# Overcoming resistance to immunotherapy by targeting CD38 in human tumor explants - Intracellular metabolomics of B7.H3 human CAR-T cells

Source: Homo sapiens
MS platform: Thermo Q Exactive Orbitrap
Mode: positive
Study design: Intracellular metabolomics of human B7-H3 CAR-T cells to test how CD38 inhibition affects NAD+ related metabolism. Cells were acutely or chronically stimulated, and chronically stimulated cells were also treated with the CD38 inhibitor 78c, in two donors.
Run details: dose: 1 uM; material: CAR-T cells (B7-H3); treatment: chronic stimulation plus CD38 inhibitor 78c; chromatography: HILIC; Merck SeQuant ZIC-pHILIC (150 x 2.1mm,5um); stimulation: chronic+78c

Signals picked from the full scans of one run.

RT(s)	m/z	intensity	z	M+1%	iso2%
668	618.074	9.2e5	-	-	-
668	229.046	8.5e5	-	-	-
668	228.050	3.3e5	-	-	-
668	251.028	2.6e5	-	-	-
668	711.937	2.3e5	-	-	-
669	231.061	1.4e6	-	-	-
669	348.070	9.4e5	-	-	-
669	314.108	8.9e5	1	12	-
669	337.088	6.2e5	-	-	-
669	618.200	6.2e5	-	-	-
669	405.010	5.5e5	-	-	-
669	448.121	4.2e5	1	19	-
669	422.037	3.0e5	-	-	-
669	322.077	2.8e5	-	-	-
669	264.072	2.7e5	-	-	-
670	268.967	3.6e5	-	-	-
670	170.118	3.4e5	-	-	-
670	226.180	2.7e5	-	-	-
672	274.056	1.5e6	1	12	-
672	112.087	6.8e5	-	-	-
672	584.090	3.3e5	-	-	-
672	130.098	3.3e5	-	-	-
672	618.450	3.1e5	-	-	-
672	412.099	2.7e5	-	-	-
672	294.082	2.7e5	-	-	-
673	252.993	2.3e6	1	8	-
673	210.061	1.8e6	1	7	-
673	206.114	1.4e6	1	8	-
673	231.011	9.5e5	-	-	-
673	482.998	7.5e5	1	13	-
673	291.082	6.9e5	-	-	-
673	481.124	3.5e5	-	-	-
673	278.087	3.0e5	-	-	-
673	276.196	2.9e5	-	-	-
673	469.001	2.8e5	-	-	-
673	226.056	2.4e5	-	-	-
675	366.097	2.9e5	-	-	-
676	369.101	5.6e5	-	-	-
676	175.144	4.2e5	-	-	-
676	193.134	2.6e5	-	-	-
677	181.009	1.4e6	-	-	-
677	362.070	6.9e5	-	-	-
677	317.062	6.6e5	-	-	-
677	321.093	6.3e5	-	-	-
677	292.114	5.7e5	-	-	-
677	291.130	4.9e5	-	-	-
677	387.065	4.5e5	-	-	-
677	404.131	3.3e5	-	-	-
677	330.030	2.4e5	-	-	-
679	335.072	5.9e5	-	-	-
679	233.125	4.3e5	-	-	-
682	203.151	2.0e6	1	8	-
683	258.061	1.2e6	1	11	-
683	143.082	3.4e5	-	-	-
686	280.043	2.8e5	-	-	-
687	356.967	3.0e5	-	-	-
688	434.107	1.0e6	1	11	9
688	247.056	9.3e5	-	-	-
688	710.508	8.8e5	-	-	-
688	431.103	5.9e5	-	-	-
688	427.096	3.7e5	-	-	-
689	276.119	6.1e5	-	-	-
689	269.038	3.0e5	-	-	-
690	277.103	1.2e6	1	14	-
690	621.570	9.9e5	-	-	-
690	242.642	6.4e5	2	26	-
690	155.107	4.3e5	-	-	-
691	710.222	2.0e6	-	-	-
691	827.924	9.5e5	2	105	-
693	273.072	4.5e5	-	-	-
693	828.759	4.3e5	-	-	-
693	827.757	4.0e5	-	-	-
694	709.792	1.9e6	1	10	-
694	621.320	1.3e6	-	-	-
694	709.649	8.5e5	-	-	-
694	411.112	6.0e5	1	13	-
694	274.975	3.2e5	-	-	-
694	408.107	2.8e5	-	-	-
696	621.946	2.7e5	-	-	-
697	621.445	1.4e6	-	-	-
697	337.136	4.6e5	-	-	-
697	346.088	4.4e5	-	-	-
697	394.092	2.7e5	-	-	-
698	304.162	3.5e5	-	-	-
698	266.161	2.7e5	-	-	-
701	621.069	4.2e5	-	-	-
702	828.258	1.5e6	-	-	-
702	710.652	4.4e5	-	-	-
704	828.091	1.6e6	1	7	-
704	710.365	1.2e6	-	-	-
704	621.194	1.1e6	2	59	-
704	229.046	1.0e6	-	-	-
704	251.028	7.5e5	1	10	-
704	828.592	6.0e5	-	-	-
704	621.821	3.8e5	-	-	-
705	293.102	2.2e6	1	9	-
705	311.113	4.9e5	-	-	-
705	712.507	2.7e5	-	-	-
707	712.221	4.3e5	-	-	-
708	128.954	5.6e5	-	-	-
710	364.099	2.4e6	1	13	-
710	309.166	7.6e5	1	15	-
710	386.081	6.1e5	-	-	-
710	712.078	3.9e5	-	-	-
711	623.444	2.5e5	-	-	-
711	174.998	2.4e5	-	-	-
713	369.055	1.5e6	1	14	-
714	186.040	3.3e5	-	-	-
714	216.051	2.4e5	-	-	-
716	267.119	5.8e5	-	-	-
716	257.077	5.0e5	-	-	-
716	329.060	2.4e5	-	-	-
717	310.087	1.9e6	-	-	-
717	195.077	5.7e5	1	15	-
717	616.164	5.7e5	1	22	31
717	613.160	5.2e5	1	30	13
717	265.103	4.9e5	-	-	-
717	172.024	3.9e5	-	-	-
717	712.364	3.9e5	-	-	-
717	641.150	3.3e5	1	22	-
717	177.066	3.0e5	-	-	-
717	308.585	3.0e5	1	33	-
717	207.098	2.7e5	-	-	-
720	123.041	1.3e6	1	12	14
720	164.067	7.1e5	-	-	-
720	195.025	5.8e5	1	13	15
720	502.004	3.8e5	-	-	-
720	247.056	3.5e5	-	-	-
720	310.589	3.4e5	-	-	-
720	322.077	3.2e5	-	-	-
720	217.046	2.8e5	-	-	-
720	153.994	2.5e5	-	-	-
721	319.077	7.6e5	1	12	-
721	265.067	4.7e5	-	-	-
721	484.977	4.6e5	-	-	-
721	256.951	2.4e5	-	-	-
725	164.103	1.3e6	-	-	-
725	156.949	4.4e5	-	-	-
725	134.967	4.0e5	-	-	-
725	444.032	2.8e5	-	-	-
730	201.040	4.8e5	-	-	-
731	189.160	1.8e6	1	8	-
731	317.048	4.3e5	-	-	-
732	142.939	5.5e5	-	-	-
732	262.888	2.4e5	-	-	-
734	164.921	4.5e5	-	-	-
736	73.076	2.8e5	-	-	-
737	235.093	2.2e6	-	-	-
737	215.017	5.5e5	-	-	-
741	261.121	4.6e5	-	-	-
741	483.993	4.2e5	-	-	-
741	173.092	3.0e5	-	-	-
750	389.033	5.4e5	-	-	-
750	384.078	2.4e5	-	-	-
751	115.087	1.3e6	1	6	-
756	319.077	5.2e5	1	13	-
762	199.143	2.4e5	-	-	-
766	144.102	1.0e6	1	8	-
767	313.151	2.5e5	-	-	-
778	309.079	1.9e6	-	-	-
779	523.999	4.4e5	1	14	-
779	218.114	3.2e5	-	-	-
785	162.962	2.3e5	-	-	-
799	203.103	9.6e5	-	-	-
800	177.079	2.6e5	-	-	-
801	255.064	2.5e5	-	-	-
803	235.129	3.7e5	-	-	-
803	178.085	2.5e5	-	-	-
804	147.077	6.3e5	-	-	-
804	388.175	3.0e5	-	-	-
805	246.181	1.6e6	1	12	-
805	127.050	2.7e5	-	-	-
806	779.428	2.8e5	-	-	-
809	714.476	3.2e5	-	-	-
811	714.894	5.2e5	-	-	-
811	109.101	4.9e5	-	-	-
811	154.130	3.5e5	-	-	-
814	154.124	1.3e6	-	-	-
814	262.140	1.2e6	1	10	-
814	714.728	5.4e5	-	-	-
814	779.336	2.5e5	-	-	-
814	129.102	2.4e5	-	-	-
816	90.095	6.4e5	-	-	-
816	136.100	6.1e5	-	-	-
816	199.091	4.5e5	-	-	-
819	714.560	4.8e5	-	-	-
820	714.644	5.7e5	-	-	-
820	129.139	3.0e5	-	-	-
822	218.187	2.2e6	1	11	-
822	248.124	7.2e5	-	-	-
822	135.088	5.2e5	-	-	-
823	179.048	3.0e5	-	-	-
824	88.076	9.7e5	-	-	-
824	89.071	5.7e5	-	-	-
824	88.087	4.7e5	-	-	-
824	73.076	2.6e5	-	-	-
825	102.068	3.5e5	-	-	-
826	101.075	2.8e5	-	-	-
826	101.074	2.6e5	-	-	-
827	382.877	2.3e5	-	-	-
829	118.050	3.1e5	-	-	-
830	90.055	8.6e5	-	-	-
830	84.045	6.6e5	-	-	-
831	130.159	2.4e6	-	-	-
831	235.093	6.4e5	-	-	-
831	714.811	4.8e5	-	-	-
831	205.119	3.7e5	-	-	-
831	173.137	3.2e5	-	-	-
831	101.068	3.1e5	-	-	-
832	101.075	2.6e5	-	-	-
833	714.977	2.8e5	-	-	-
836	175.110	7.0e5	-	-	-
836	714.392	2.6e5	-	-	-
837	175.108	3.2e5	-	-	-
837	199.143	2.5e5	-	-	-
840	83.061	2.4e6	-	-	-
840	70.065	3.2e5	-	-	-
842	168.139	6.1e5	-	-	-
842	253.097	4.0e5	-	-	-
843	130.098	1.6e6	1	8	-
843	116.071	1.1e6	1	8	-
844	184.130	2.0e6	-	-	-
844	158.093	1.6e6	1	9	6
844	122.085	8.1e5	-	-	-
844	157.109	4.1e5	-	-	-
844	779.609	3.5e5	-	-	-
844	185.116	3.3e5	-	-	-
844	779.701	2.9e5	-	-	-
845	197.101	6.4e5	-	-	-
845	207.109	4.6e5	-	-	-
846	83.061	2.1e6	-	-	-
846	114.092	2.0e6	-	-	-
846	138.106	1.3e6	-	-	-
846	175.182	3.7e5	-	-	-
846	219.083	3.2e5	-	-	-
846	75.076	3.2e5	-	-	-
846	70.065	3.2e5	-	-	-
846	828.091	3.0e5	-	-	-
846	779.882	2.7e5	-	-	-
847	167.104	1.0e6	-	-	-
847	122.085	8.7e5	-	-	-
847	177.123	6.4e5	-	-	-
847	127.098	3.1e5	-	-	-
847	175.180	2.7e5	-	-	-
849	779.518	3.2e5	-	-	-
849	175.058	2.9e5	-	-	-
850	185.134	7.6e5	-	-	-
850	175.129	4.0e5	-	-	-
850	185.139	3.7e5	-	-	-
850	75.076	2.9e5	-	-	-
851	187.132	7.1e5	-	-	-
852	112.087	7.8e5	-	-	-
852	120.095	5.4e5	-	-	-
852	70.065	2.7e5	-	-	-
853	152.048	7.5e5	-	-	-
853	185.061	2.5e5	-	-	-
856	304.900	2.9e5	-	-	-
857	128.107	4.8e5	-	-	-
857	172.108	2.9e5	-	-	-
857	198.113	2.6e5	-	-	-
862	116.082	4.9e5	-	-	-
864	400.888	2.7e5	-	-	-
865	156.077	6.4e5	-	-	-
866	83.061	2.3e6	-	-	-
873	189.135	7.6e5	-	-	-
877	229.130	3.0e5	-	-	-
878	202.119	5.2e5	1	9	-
881	235.093	1.6e6	-	-	-
887	166.071	5.7e5	-	-	-
889	204.098	3.3e5	-	-	-
897	322.910	3.8e5	1	20	-
906	147.077	1.7e6	1	7	-
906	129.066	6.9e5	-	-	-
906	203.103	4.8e5	-	-	-
909	221.113	5.9e5	-	-	-
925	262.888	5.2e5	-	-	-
926	257.933	1.0e6	-	-	-
928	284.870	3.5e5	-	-	-
933	236.124	3.8e5	-	-	-
933	136.062	3.3e5	-	-	-
942	119.082	2.3e6	1	5	-
955	261.121	5.5e5	-	-	-
982	351.938	3.5e5	-	-	-
983	131.163	2.7e5	-	-	-
986	284.197	3.3e5	-	-	-
988	176.103	1.3e6	1	6	-
988	173.117	2.3e5	-	-	-
991	144.139	2.9e5	-	-	-
998	98.071	2.9e5	-	-	-
1003	198.001	2.4e5	-	-	-
1016	163.072	2.3e6	1	6	-
1016	164.103	7.8e5	-	-	-
1032	244.933	2.7e5	-	-	-
1039	374.904	4.7e5	-	-	-
1039	197.017	3.0e5	-	-	-
1040	119.040	2.6e5	-	-	-
1042	124.087	2.4e6	-	-	-
1042	88.076	1.8e6	-	-	-
1042	75.055	7.5e5	-	-	-
1042	98.071	2.6e5	-	-	-
1045	143.040	9.6e5	-	-	-
1045	296.926	2.7e5	-	-	-
1046	344.892	2.5e5	1	18	-
1047	146.165	2.3e6	-	-	-
1047	148.061	9.8e5	-	-	-
1047	105.066	5.4e5	-	-	-
1047	266.915	2.8e5	-	-	-
1048	135.077	1.1e6	1	5	-
1048	146.154	3.2e5	-	-	-
1048	250.892	2.6e5	-	-	-
1049	165.080	6.6e5	-	-	-
1049	290.884	2.5e5	-	-	-
1051	98.071	2.2e6	-	-	-
1051	186.944	3.5e5	-	-	-
1051	202.922	3.0e5	-	-	-
1053	166.085	6.4e5	1	8	-
1053	147.077	3.4e5	-	-	-
1054	269.061	7.4e5	-	-	-
1054	129.139	3.4e5	-	-	-
1055	194.115	1.2e6	1	11	-
1055	191.084	5.0e5	-	-	-
1055	165.082	4.6e5	-	-	-
1055	250.178	2.6e5	-	-	-
1057	187.225	8.6e5	1	7	-
1057	165.095	5.6e5	-	-	-
1060	130.958	2.2e6	-	-	-
1061	180.964	4.9e5	-	-	-
1063	128.947	1.8e6	-	-	-
1065	550.871	3.4e5	-	-	-
1067	403.886	1.4e6	-	-	-
1067	234.929	1.1e6	-	-	-
1067	550.839	9.3e5	-	-	-
1067	526.832	6.6e5	-	-	-
1067	106.972	6.5e5	-	-	-
1067	168.939	4.7e5	-	-	-
1067	359.896	4.1e5	-	-	-
1067	248.931	3.9e5	-	-	-
1067	243.288	3.6e5	-	-	-
1067	781.304	3.4e5	-	-	-
1067	889.748	3.2e5	-	-	-
1068	917.767	1.1e6	-	-	-
1068	358.918	1.1e6	-	-	-
1068	128.963	8.5e5	-	-	-
1068	404.887	8.2e5	-	-	-
1068	813.775	7.1e5	-	-	-
1068	623.829	7.0e5	-	-	-
1068	687.802	6.3e5	-	-	-
1068	539.848	6.3e5	-	-	-
1068	102.974	5.9e5	-	-	-
1068	357.909	3.9e5	-	-	-
1068	638.797	3.7e5	-	-	-
1068	837.722	3.4e5	-	-	-
1068	253.932	3.1e5	-	-	-
1068	234.898	2.8e5	-	-	-
1069	853.794	1.3e6	-	-	-
1069	707.812	1.1e6	-	-	-
1069	932.704	9.7e5	-	-	-
1069	729.793	6.8e5	-	-	-
1069	625.788	6.4e5	-	-	-
1069	866.727	5.8e5	-	-	-
1069	667.793	4.4e5	-	-	-
1069	709.784	4.4e5	-	-	-
1069	504.850	4.3e5	-	-	-
1069	583.811	3.9e5	-	-	-
1069	72.758	3.2e5	-	-	-
1069	75.201	3.2e5	-	-	-
1069	666.323	3.0e5	-	-	-
1069	91.736	2.4e5	-	-	-
1070	844.776	2.4e6	-	-	-
1070	826.740	2.3e6	-	-	-
1070	811.804	2.2e6	-	-	-
1070	968.778	2.0e6	-	-	-
1070	778.830	1.7e6	1	17	-
1070	464.859	1.6e6	-	-	-
1070	769.812	1.5e6	1	20	-
1070	727.822	1.4e6	-	-	-
1070	696.821	1.3e6	-	-	-
1070	875.777	1.2e6	-	-	-
1070	665.821	1.2e6	-	-	-
1070	749.803	1.1e6	-	-	-
1070	685.829	9.6e5	-	-	-
1070	605.793	9.5e5	-	-	-
1070	990.759	9.4e5	-	-	-
1070	612.839	9.2e5	-	-	-
1070	656.802	8.2e5	-	-	-
1070	740.785	8.0e5	-	-	-
1070	948.766	7.9e5	-	-	-
1070	862.812	7.8e5	-	-	-
1070	946.794	7.4e5	-	-	-
1070	572.807	7.3e5	-	-	-
1070	317.916	7.1e5	-	-	-
1070	674.838	6.2e5	-	-	-
1070	731.754	6.1e5	-	-	-
1070	751.775	6.0e5	-	-	-
1070	854.295	5.6e5	-	-	-
1070	292.921	5.4e5	-	-	-
1070	718.834	4.6e5	-	-	-
1070	926.785	4.4e5	-	-	-
1070	656.834	4.3e5	-	-	-
1070	477.847	4.2e5	-	-	-
